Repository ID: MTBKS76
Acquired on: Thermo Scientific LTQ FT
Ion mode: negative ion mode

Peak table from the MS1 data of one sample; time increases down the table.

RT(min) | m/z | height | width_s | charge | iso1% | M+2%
57.23 | 349.106 | 5.5e3 | 541 | - | - | -
57.23 | 174.956 | 8.2e2 | 19 | - | - | -
57.23 | 715.224 | 7.9e2 | 133 | - | - | -
57.28 | 590.056 | 4.9e3 | 695 | - | - | -
57.28 | 354.938 | 3.2e3 | 490 | - | - | -
57.28 | 448.117 | 1.1e3 | 366 | - | - | -
57.28 | 546.049 | 9.3e2 | 312 | - | - | -
57.33 | 697.214 | 4.7e3 | 452 | - | - | -
57.33 | 438.932 | 1.8e3 | 231 | - | - | -
57.33 | 264.968 | 1.6e3 | 184 | - | - | -
57.33 | 302.151 | 8.5e2 | 17 | - | - | -
57.38 | 1213.681 | 3.1e3 | 345 | - | - | -
57.38 | 1148.703 | 2.6e3 | 436 | - | - | -
57.38 | 894.551 | 7.3e2 | 35 | - | - | -
57.42 | 248.961 | 8.0e2 | 153 | - | - | -
57.52 | 478.061 | 1.9e3 | 357 | - | - | -
57.57 | 568.074 | 6.2e3 | 426 | - | - | -
57.57 | 422.925 | 1.1e3 | 196 | - | - | -
57.57 | 381.133 | 7.8e2 | 244 | - | - | -
57.67 | 719.197 | 1.5e3 | 414 | - | - | -
57.67 | 652.026 | 8.6e2 | 94 | - | - | -
57.72 | 878.338 | 1.2e3 | 253 | - | - | -
57.72 | 224.763 | 8.6e2 | 106 | - | - | -
57.76 | 661.406 | 2.6e3 | 513 | - | - | -
57.81 | 174.956 | 9.7e2 | 171 | - | - | -
57.81 | 222.765 | 8.9e2 | 206 | - | - | -
57.81 | 522.885 | 7.9e2 | 209 | - | - | -
57.86 | 1322.657 | 1.0e3 | 64 | - | - | -
57.91 | 1135.665 | 1.8e3 | 402 | 1 | 74 | -
57.91 | 1052.297 | 1.1e3 | 159 | - | - | -
57.91 | 364.893 | 9.1e2 | 81 | - | - | -
57.95 | 833.363 | 4.1e3 | 591 | - | - | -
57.95 | 728.388 | 2.3e3 | 502 | - | - | -
57.95 | 1214.685 | 2.3e3 | 397 | - | - | -
57.95 | 447.135 | 2.1e3 | 17 | - | - | -
57.95 | 1050.300 | 1.3e3 | 498 | - | - | -
58.04 | 650.371 | 7.6e2 | 227 | - | - | -
58.09 | 278.918 | 9.6e2 | 292 | - | - | -
58.09 | 711.269 | 7.6e2 | 14 | - | - | -
58.09 | 1365.987 | 7.3e2 | 94 | - | - | -
58.13 | 164.951 | 9.4e2 | 119 | - | - | -
58.13 | 208.063 | 8.8e2 | 507 | - | - | -
58.18 | 417.094 | 2.2e3 | 428 | - | - | -
58.18 | 1320.662 | 1.5e3 | 335 | - | - | -
58.18 | 416.908 | 1.3e3 | 264 | - | - | -
58.18 | 276.921 | 1.0e3 | 309 | - | - | -
58.23 | 380.129 | 3.8e3 | 495 | - | - | -
58.23 | 639.289 | 1.7e3 | 12 | - | - | -
58.34 | 387.287 | 8.3e2 | 12 | - | - | -
58.63 | 484.079 | 2.6e3 | 494 | - | - | -
58.63 | 1215.687 | 8.5e2 | 251 | - | - | -
58.79 | 591.059 | 1.4e3 | 467 | - | - | -
58.79 | 1145.623 | 1.2e3 | 41 | - | - | -
58.79 | 444.091 | 1.2e3 | 192 | - | - | -
58.79 | 571.074 | 1.1e3 | 264 | - | - | -
58.84 | 162.954 | 5.4e3 | 123 | - | - | -
58.84 | 835.360 | 3.0e3 | 513 | - | - | -
58.84 | 668.255 | 2.6e3 | 688 | - | - | -
58.84 | 1319.659 | 2.3e3 | 417 | - | - | -
58.84 | 1042.650 | 2.0e3 | 498 | - | - | -
58.84 | 1321.659 | 1.7e3 | 440 | - | - | -
58.84 | 1178.437 | 1.2e3 | 204 | - | - | -
58.84 | 1265.990 | 7.7e2 | 283 | - | - | -
58.93 | 473.284 | 4.8e3 | 142 | - | - | -
58.93 | 348.921 | 3.2e3 | 404 | - | - | -
58.93 | 552.066 | 8.0e2 | 214 | - | - | -
59.08 | 350.099 | 1.5e3 | 410 | - | - | -
59.13 | 160.957 | 7.5e3 | 182 | - | - | -
59.13 | 530.899 | 1.4e3 | 265 | - | - | -
59.18 | 710.266 | 1.8e3 | 832 | - | - | -
59.22 | 299.093 | 1.3e3 | 14 | - | - | -
59.27 | 661.388 | 1.6e3 | 368 | - | - | -
59.27 | 474.287 | 1.6e3 | 133 | - | - | -
59.32 | 1322.660 | 1.2e3 | 157 | - | - | -
59.42 | 698.218 | 1.6e3 | 397 | - | - | -
59.47 | 221.963 | 1.5e3 | 157 | - | - | -
59.47 | 164.951 | 8.9e2 | 84 | - | - | -
59.57 | 287.953 | 1.2e3 | 353 | - | - | -
59.67 | 794.393 | 9.7e2 | 282 | - | - | -
59.78 | 221.963 | 1.4e3 | 525 | - | - | -
59.83 | 460.915 | 4.0e3 | 870 | - | - | -
59.94 | 162.954 | 5.1e3 | 63 | - | - | -
59.98 | 219.966 | 1.9e3 | 710 | 1 | 11 | -
60.03 | 621.430 | 1.3e3 | 268 | - | - | -
60.08 | 360.276 | 2.7e3 | 12 | - | - | -
60.08 | 289.950 | 8.0e2 | 282 | - | - | -
60.13 | 160.957 | 7.9e3 | 17 | - | - | -
60.23 | 667.284 | 2.1e3 | 17 | 1 | 26 | -
60.23 | 662.395 | 8.2e2 | 98 | - | - | -
60.27 | 903.349 | 8.3e2 | 55 | - | - | -
60.32 | 620.428 | 6.0e3 | 578 | - | - | -
60.32 | 331.250 | 1.3e3 | 12 | - | - | -
60.52 | 784.480 | 9.6e2 | 50 | - | - | -
60.57 | 795.391 | 1.0e3 | 97 | - | - | -
60.62 | 1145.623 | 1.1e3 | 95 | - | - | -
60.77 | 609.395 | 9.7e2 | 187 | - | - | -
60.77 | 688.415 | 8.6e2 | 193 | - | - | -
60.86 | 922.530 | 8.3e2 | 224 | - | - | -
60.86 | 855.508 | 7.5e2 | 95 | - | - | -
60.96 | 444.974 | 6.2e3 | 18 | - | - | -
61.01 | 431.172 | 2.5e3 | 15 | - | - | -
61.01 | 551.337 | 8.8e2 | 53 | - | - | -
61.11 | 687.411 | 2.1e3 | 338 | - | - | -
61.11 | 368.977 | 1.1e3 | 18 | - | - | -
61.11 | 870.518 | 9.4e2 | 96 | - | - | -
61.11 | 653.305 | 7.3e2 | 38 | - | - | -
61.24 | 594.412 | 1.9e3 | 230 | - | - | -
61.36 | 318.266 | 3.3e3 | 12 | - | - | -
61.41 | 767.373 | 1.0e3 | 178 | - | - | -
61.41 | 874.549 | 7.3e2 | 82 | - | - | -
61.45 | 593.408 | 5.2e3 | 260 | - | - | -
61.45 | 1101.696 | 1.0e3 | 402 | - | - | -
61.45 | 689.588 | 8.1e2 | 91 | - | - | -
61.50 | 281.082 | 4.5e3 | 14 | - | - | -
61.50 | 463.915 | 9.2e2 | 524 | - | - | -
61.50 | 252.043 | 7.3e2 | 20 | - | - | -
61.60 | 721.368 | 8.2e3 | 12 | 1 | 37 | -
61.60 | 304.113 | 3.0e3 | 692 | - | - | -
61.60 | 789.356 | 1.3e3 | 20 | - | - | -
61.69 | 293.177 | 4.8e3 | 14 | - | - | -
61.79 | 443.282 | 9.7e2 | 320 | - | - | -
61.84 | 1099.689 | 3.5e3 | 599 | - | - | -
62.02 | 162.954 | 5.6e3 | 260 | - | - | -
62.02 | 724.408 | 9.4e2 | 11 | - | - | -
62.07 | 593.275 | 7.1e3 | 14 | 1 | 27 | -
62.07 | 659.373 | 8.3e2 | 51 | - | - | -
62.11 | 362.292 | 4.6e3 | 14 | - | - | -
62.11 | 536.256 | 1.9e3 | 11 | - | - | -
62.16 | 290.944 | 1.3e3 | 403 | - | - | -
62.16 | 837.358 | 8.2e2 | 40 | - | - | -
62.16 | 666.402 | 8.0e2 | 8 | - | - | -
62.16 | 1043.655 | 7.9e2 | 30 | - | - | -
62.21 | 898.544 | 8.9e2 | 93 | 1 | 45 | -
62.30 | 595.292 | 8.6e2 | 23 | - | - | -
62.51 | 721.369 | 2.1e3 | 11 | - | - | -
62.56 | 507.389 | 1.0e3 | 15 | - | - | -
62.56 | 1007.427 | 8.3e2 | 15 | - | - | -
62.60 | 553.253 | 1.3e3 | 434 | - | - | -
62.60 | 1145.623 | 1.0e3 | 77 | - | - | -
62.76 | 897.540 | 2.0e3 | 103 | - | - | -
62.86 | 704.416 | 1.1e3 | 71 | - | - | -
62.91 | 636.428 | 6.8e3 | 93 | - | - | -
62.91 | 749.289 | 2.4e3 | 15 | - | - | -
62.91 | 518.254 | 2.3e3 | 15 | - | - | -
62.91 | 857.265 | 1.4e3 | 12 | - | - | -
62.91 | 792.503 | 9.6e2 | 147 | - | - | -
62.91 | 807.504 | 9.5e2 | 280 | - | - | -
62.95 | 855.268 | 2.4e3 | 15 | - | - | -
63.20 | 207.060 | 6.9e3 | 463 | - | - | -
63.20 | 637.431 | 2.3e3 | 95 | 1 | 23 | -
63.20 | 768.449 | 1.1e3 | 11 | - | - | -
63.20 | 164.951 | 1.1e3 | 375 | - | - | -
63.20 | 821.546 | 8.1e2 | 197 | - | - | -
63.25 | 782.467 | 3.7e3 | 98 | - | - | -
63.25 | 679.404 | 3.2e3 | 552 | - | - | -
63.25 | 728.277 | 2.7e3 | 1104 | - | - | -
63.30 | 551.257 | 5.4e3 | 630 | - | - | -
63.30 | 1179.442 | 8.1e2 | 59 | - | - | -
63.50 | 783.471 | 1.4e3 | 97 | - | - | -
63.50 | 1137.669 | 9.2e2 | 38 | - | - | -
63.55 | 277.218 | 2.6e3 | 14 | - | - | -
63.55 | 716.216 | 1.3e3 | 12 | - | - | -
63.55 | 571.292 | 1.0e3 | 23 | - | - | -
63.60 | 542.252 | 3.9e3 | 14 | 1 | 25 | -
63.60 | 694.236 | 1.2e3 | 12 | - | - | -
63.65 | 552.260 | 1.9e3 | 467 | - | - | -
63.65 | 417.230 | 1.9e3 | 11 | - | - | -
63.74 | 520.218 | 1.6e3 | 439 | - | - | -
63.85 | 740.519 | 1.8e3 | 410 | - | - | -
63.99 | 483.275 | 2.4e3 | 37 | 1 | 27 | -
64.04 | 899.497 | 3.9e3 | 441 | - | - | -
64.04 | 819.532 | 1.0e3 | 331 | - | - | -
64.04 | 759.399 | 7.7e2 | 218 | - | - | -
64.08 | 791.500 | 1.5e3 | 278 | - | - | -
64.13 | 712.496 | 9.9e3 | 487 | 1 | 41 | -
64.13 | 160.957 | 8.5e3 | 576 | - | - | -
64.32 | 723.385 | 3.0e3 | 12 | - | - | -
64.47 | 550.263 | 2.7e3 | 584 | - | - | -
64.47 | 542.252 | 1.4e3 | 14 | - | - | -
64.47 | 277.218 | 7.7e2 | 14 | - | - | -
64.66 | 619.365 | 8.1e2 | 72 | - | - | -
64.66 | 999.521 | 7.5e2 | 146 | - | - | -
64.76 | 900.500 | 1.9e3 | 407 | - | - | -
64.76 | 806.499 | 1.9e3 | 424 | - | - | -
64.76 | 872.534 | 1.1e3 | 109 | - | - | -
64.81 | 207.060 | 6.1e3 | 132 | - | - | -
64.81 | 162.954 | 5.1e3 | 32 | - | - | -
64.81 | 902.517 | 1.0e3 | 280 | - | - | -
64.85 | 678.401 | 7.9e3 | 575 | - | - | -
64.85 | 494.971 | 5.5e3 | 18 | 1 | 17 | -
64.85 | 835.531 | 3.1e3 | 452 | - | - | -
64.85 | 922.530 | 7.6e2 | 109 | - | - | -
64.94 | 549.260 | 8.2e3 | 635 | - | - | -
65.15 | 694.435 | 1.7e3 | 133 | - | - | -
65.20 | 793.391 | 2.7e3 | 126 | - | - | -
65.20 | 901.512 | 2.6e3 | 322 | - | - | -
65.20 | 780.485 | 1.5e3 | 86 | - | - | -
65.20 | 1002.532 | 1.3e3 | 47 | - | - | -
65.20 | 1001.539 | 1.2e3 | 11 | - | - | -
65.20 | 936.483 | 1.1e3 | 78 | - | - | -
65.20 | 730.534 | 9.8e2 | 141 | - | - | -
65.20 | 729.281 | 8.9e2 | 30 | - | - | -
65.20 | 1042.796 | 7.7e2 | 17 | - | - | -
65.20 | 830.598 | 7.4e2 | 21 | - | - | -
65.29 | 459.205 | 2.0e3 | 12 | - | - | -
65.55 | 663.280 | 1.0e3 | 12 | - | - | -
65.69 | 988.638 | 2.0e3 | 265 | - | - | -
65.69 | 998.517 | 1.2e3 | 366 | - | - | -
65.74 | 607.388 | 1.0e3 | 132 | 1 | 60 | -
65.74 | 1003.535 | 7.6e2 | 134 | - | - | -
65.88 | 652.422 | 2.6e3 | 63 | 1 | 41 | -
65.88 | 795.391 | 9.9e2 | 118 | - | - | -
65.88 | 805.515 | 9.1e2 | 243 | - | - | -
65.88 | 609.395 | 9.1e2 | 141 | - | - | -
65.88 | 688.416 | 9.0e2 | 66 | - | - | -
65.88 | 765.425 | 7.4e2 | 38 | - | - | -
65.92 | 1068.811 | 8.5e2 | 41 | - | - | -
65.97 | 987.634 | 3.8e3 | 364 | - | - | -
65.97 | 967.571 | 8.3e2 | 56 | - | - | -
65.97 | 1154.845 | 7.3e2 | 33 | - | - | -
66.01 | 162.954 | 5.2e3 | 336 | - | - | -
66.01 | 800.550 | 4.2e3 | 555 | 1 | 50 | -
66.01 | 716.518 | 2.7e3 | 735 | - | - | -
66.01 | 804.511 | 1.9e3 | 380 | - | - | -
66.01 | 693.454 | 1.4e3 | 402 | - | - | -
66.06 | 894.554 | 2.6e3 | 552 | - | - | -
66.06 | 714.483 | 7.8e2 | 83 | - | - | -
66.19 | 836.535 | 1.3e3 | 168 | - | - | -
66.19 | 831.469 | 1.1e3 | 138 | - | - | -
66.34 | 520.270 | 7.7e3 | 17 | 1 | 23 | -
66.34 | 542.252 | 1.0e3 | 12 | - | - | -
66.34 | 433.238 | 9.3e2 | 12 | - | - | -
66.38 | 923.489 | 1.3e3 | 266 | - | - | -
66.43 | 623.280 | 1.5e3 | 512 | - | - | -
66.43 | 1089.808 | 1.1e3 | 182 | - | - | -
66.52 | 816.542 | 7.5e2 | 226 | - | - | -
66.62 | 946.463 | 8.5e2 | 80 | - | - | -
66.67 | 895.533 | 1.3e3 | 45 | - | - | -
66.72 | 989.641 | 7.6e2 | 47 | - | - | -
66.88 | 718.234 | 4.8e3 | 15 | 1 | 28 | 59
66.88 | 612.257 | 2.9e3 | 15 | - | - | -
66.88 | 696.252 | 2.7e3 | 15 | 1 | 40 | 72
66.88 | 825.393 | 2.1e3 | 15 | 1 | 34 | -
66.88 | 847.378 | 1.3e3 | 15 | - | - | -
66.88 | 673.424 | 9.5e2 | 48 | 1 | 42 | -
66.93 | 806.580 | 1.2e3 | 15 | - | - | -
66.97 | 892.538 | 2.0e3 | 481 | 1 | 59 | -
66.97 | 1000.535 | 1.6e3 | 363 | - | - | -
66.97 | 1051.628 | 8.5e2 | 223 | - | - | -
66.97 | 766.544 | 8.4e2 | 276 | - | - | -
66.97 | 772.504 | 8.2e2 | 11 | - | - | -
66.97 | 1157.864 | 8.0e2 | 82 | - | - | -
67.01 | 207.060 | 5.4e3 | 212 | - | - | -
67.01 | 1214.689 | 1.0e3 | 125 | - | - | -
67.06 | 625.277 | 1.0e3 | 333 | - | - | -
67.16 | 449.314 | 5.1e3 | 530 | 1 | 23 | -
67.21 | 559.316 | 4.1e3 | 13 | - | - | -
67.38 | 409.237 | 8.8e2 | 45 | - | - | -
67.43 | 922.486 | 2.4e3 | 426 | - | - | -
67.43 | 1088.806 | 1.2e3 | 231 | - | - | -
67.43 | 705.522 | 1.1e3 | 186 | - | - | -
67.43 | 1045.815 | 1.0e3 | 125 | - | - | -
67.48 | 1033.816 | 1.9e3 | 326 | - | - | -
67.52 | 699.385 | 9.9e2 | 12 | - | - | -
67.68 | 719.456 | 1.1e3 | 130 | - | - | -
67.72 | 783.505 | 1.2e3 | 586 | - | - | -
67.82 | 630.305 | 2.4e3 | 20 | 1 | 25 | -
67.82 | 736.283 | 2.0e3 | 23 | 1 | 37 | 58
67.82 | 502.296 | 1.8e3 | 20 | - | - | -
67.82 | 463.276 | 9.6e2 | 274 | - | - | -
67.87 | 477.328 | 1.3e3 | 384 | - | - | -
67.92 | 544.268 | 4.3e3 | 18 | 1 | 33 | -
67.92 | 279.234 | 2.3e3 | 18 | - | - | -
67.92 | 718.234 | 1.8e3 | 18 | 1 | 32 | 58
67.92 | 696.252 | 1.4e3 | 11 | - | - | -
67.92 | 612.256 | 1.1e3 | 11 | - | - | -
67.92 | 673.424 | 8.1e2 | 30 | - | - | -
67.92 | 825.396 | 7.5e2 | 15 | - | - | -
67.96 | 559.315 | 1.2e3 | 12 | - | - | -
67.96 | 534.394 | 9.4e2 | 344 | - | - | -
67.96 | 1034.818 | 9.2e2 | 199 | - | - | -
67.96 | 164.951 | 8.5e2 | 154 | - | - | -
67.96 | 695.471 | 7.3e2 | 275 | - | - | -
68.12 | 480.972 | 7.8e3 | 19 | 1 | 6 | -
68.12 | 544.969 | 3.7e3 | 15 | - | - | -
68.12 | 297.154 | 1.3e3 | 28 | - | - | -
68.12 | 567.353 | 9.0e2 | 46 | - | - | -
68.17 | 817.521 | 4.2e3 | 275 | - | - | -
68.17 | 1032.814 | 3.4e3 | 341 | - | - | -
68.17 | 1044.813 | 2.0e3 | 220 | - | - | -
68.17 | 924.484 | 1.8e3 | 340 | 1 | 49 | -
68.17 | 1156.866 | 1.0e3 | 312 | - | - | -
68.17 | 757.606 | 9.7e2 | 246 | - | - | -
68.17 | 1068.812 | 8.8e2 | 28 | - | - | -
68.17 | 999.523 | 8.2e2 | 350 | - | - | -
68.22 | 579.287 | 7.6e2 | 12 | - | - | -
68.22 | 829.538 | 7.3e2 | 78 | - | - | -
68.27 | 568.365 | 3.7e3 | 107 | 1 | 31 | -
68.27 | 566.349 | 3.6e3 | 43 | - | - | -
68.32 | 650.408 | 1.9e3 | 32 | 1 | 26 | -
68.32 | 777.518 | 1.4e3 | 80 | 1 | 26 | -
68.32 | 934.487 | 1.3e3 | 275 | - | - | -
68.32 | 764.530 | 8.7e2 | 142 | - | - | -
68.42 | 753.426 | 1.3e3 | 70 | - | - | -
68.60 | 776.515 | 3.0e3 | 83 | - | - | -
68.60 | 680.421 | 9.9e2 | 101 | - | - | -
68.76 | 687.557 | 7.3e2 | 59 | - | - | -
68.82 | 895.528 | 9.3e3 | 69 | 1 | 50 | 14
68.82 | 963.516 | 8.9e2 | 84 | - | - | -
68.93 | 714.301 | 1.5e3 | 53 | 1 | 37 | 61
68.93 | 443.250 | 1.0e3 | 163 | - | - | -
68.99 | 265.149 | 7.3e3 | 17 | 1 | 12 | -
68.99 | 608.322 | 1.8e3 | 50 | 1 | 27 | -
68.99 | 936.484 | 8.5e2 | 203 | - | - | -
69.05 | 220.960 | 9.6e3 | 20 | - | - | -
69.05 | 829.487 | 7.6e2 | 70 | 1 | 54 | -
69.15 | 480.312 | 1.5e3 | 56 | - | - | -
69.15 | 757.473 | 8.4e2 | 108 | - | - | -
69.21 | 740.528 | 9.3e2 | 158 | - | - | -
69.21 | 453.273 | 7.8e2 | 394 | - | - | -
69.26 | 818.524 | 2.0e3 | 225 | - | - | -
69.26 | 519.339 | 9.4e2 | 574 | - | - | -
69.26 | 1214.694 | 9.0e2 | 105 | 1 | 35 | -
69.26 | 579.397 | 8.9e2 | 365 | - | - | -
69.42 | 562.318 | 4.7e3 | 26 | 1 | 24 | -
69.42 | 823.564 | 3.0e3 | 350 | - | - | -
69.42 | 613.564 | 7.5e2 | 76 | 1 | 36 | -
69.58 | 660.429 | 4.0e3 | 34 | 1 | 34 | -
69.64 | 297.154 | 8.7e2 | 17 | - | - | -
69.70 | 533.391 | 2.8e3 | 882 | - | - | -
69.87 | 220.960 | 8.2e3 | 240 | - | - | -
69.93 | 452.281 | 7.3e2 | 20 | - | - | -
69.98 | 160.957 | 4.4e3 | 23 | - | - | -
70.31 | 207.060 | 4.0e3 | 231 | - | - | -
70.43 | 561.331 | 7.7e2 | 14 | - | - | -
70.60 | 571.293 | 1.8e3 | 24 | 1 | 29 | -
70.60 | 895.555 | 8.8e2 | 62 | - | - | -
70.66 | 275.169 | 8.2e2 | 14 | - | - | -
71.01 | 637.436 | 1.2e3 | 113 | - | - | -
71.07 | 714.545 | 2.2e3 | 102 | - | - | -
71.12 | 530.970 | 3.6e3 | 20 | - | - | -
71.12 | 594.967 | 1.3e3 | 20 | - | - | -
71.18 | 748.519 | 3.4e3 | 103 | 1 | 40 | 29
71.18 | 676.424 | 1.5e3 | 31 | 1 | 39 | -
71.24 | 932.515 | 5.4e3 | 99 | 1 | 48 | 68
71.24 | 894.526 | 1.5e3 | 58 | - | - | -
71.24 | 768.449 | 1.3e3 | 47 | - | - | -
71.24 | 1061.658 | 1.1e3 | 99 | 1 | 62 | -
71.24 | 1066.798 | 8.5e2 | 198 | 1 | 77 | -
71.24 | 848.510 | 7.3e2 | 72 | - | - | -
71.35 | 549.323 | 1.1e3 | 65 | 1 | 38 | -
71.35 | 761.557 | 8.0e2 | 106 | - | - | -
71.41 | 746.467 | 9.0e3 | 44 | 1 | 39 | -
71.41 | 744.488 | 1.1e3 | 103 | - | - | -
71.41 | 1000.497 | 8.1e2 | 103 | 1 | 72 | -
71.58 | 804.487 | 2.4e3 | 223 | 1 | 51 | -
71.58 | 520.268 | 1.7e3 | 20 | - | - | -
71.58 | 915.613 | 1.2e3 | 233 | - | - | -
71.63 | 255.234 | 8.7e2 | 24 | - | - | -
71.74 | 753.425 | 7.5e2 | 58 | 1 | 49 | -
71.80 | 478.296 | 2.7e3 | 20 | 1 | 25 | -
71.80 | 958.466 | 7.4e2 | 219 | - | - | -
71.80 | 768.487 | 7.3e2 | 55 | - | - | -
71.86 | 737.501 | 9.6e3 | 226 | - | - | -
71.86 | 311.169 | 1.3e3 | 17 | - | - | -
71.86 | 1135.588 | 9.8e2 | 182 | - | - | -
71.86 | 275.169 | 7.4e2 | 14 | - | - | -
71.97 | 692.418 | 2.0e3 | 17 | 1 | 28 | -
72.03 | 162.954 | 2.8e3 | 163 | - | - | -
72.03 | 963.626 | 1.9e3 | 259 | - | - | -
72.14 | 1029.608 | 1.7e3 | 203 | - | - | -
72.20 | 956.470 | 1.2e3 | 261 | - | - | -
72.26 | 872.536 | 9.5e2 | 62 | 1 | 46 | -
72.49 | 1030.611 | 1.1e3 | 190 | - | - | -
72.61 | 782.501 | 2.6e3 | 820 | - | - | -
72.61 | 663.362 | 1.5e3 | 14 | - | - | -
72.61 | 777.357 | 1.4e3 | 14 | - | - | -
72.61 | 883.335 | 1.4e3 | 14 | - | - | -
72.61 | 885.332 | 1.1e3 | 17 | - | - | -
72.61 | 579.305 | 9.6e2 | 14 | - | - | -
72.61 | 761.567 | 8.6e2 | 97 | - | - | -
72.61 | 699.340 | 7.5e2 | 14 | - | - | -
72.66 | 847.507 | 1.6e3 | 59 | 1 | 50 | -
72.66 | 1137.587 | 7.3e2 | 213 | - | - | -
72.78 | 863.500 | 2.3e3 | 94 | 1 | 50 | -
72.78 | 674.408 | 9.0e2 | 17 | 1 | 27 | -
72.83 | 309.175 | 1.5e3 | 17 | - | - | -
72.95 | 855.554 | 9.0e2 | 66 | 1 | 48 | -
73.12 | 714.556 | 1.1e3 | 87 | - | - | -
73.53 | 838.489 | 1.5e3 | 415 | - | - | -
73.53 | 478.296 | 8.1e2 | 28 | - | - | -
73.65 | 770.500 | 5.5e3 | 729 | - | - | -
73.65 | 944.466 | 1.5e3 | 261 | - | - | -
73.82 | 770.467 | 3.9e3 | 31 | 1 | 43 | 18
73.82 | 634.412 | 3.6e3 | 66 | 1 | 41 | 9
73.82 | 580.967 | 1.5e3 | 21 | - | - | -
73.82 | 702.402 | 7.5e2 | 63 | 1 | 52 | -
73.88 | 946.464 | 9.9e2 | 347 | - | - | -
73.99 | 737.363 | 8.1e2 | 14 | - | - | -
74.11 | 738.442 | 1.2e3 | 17 | - | - | -
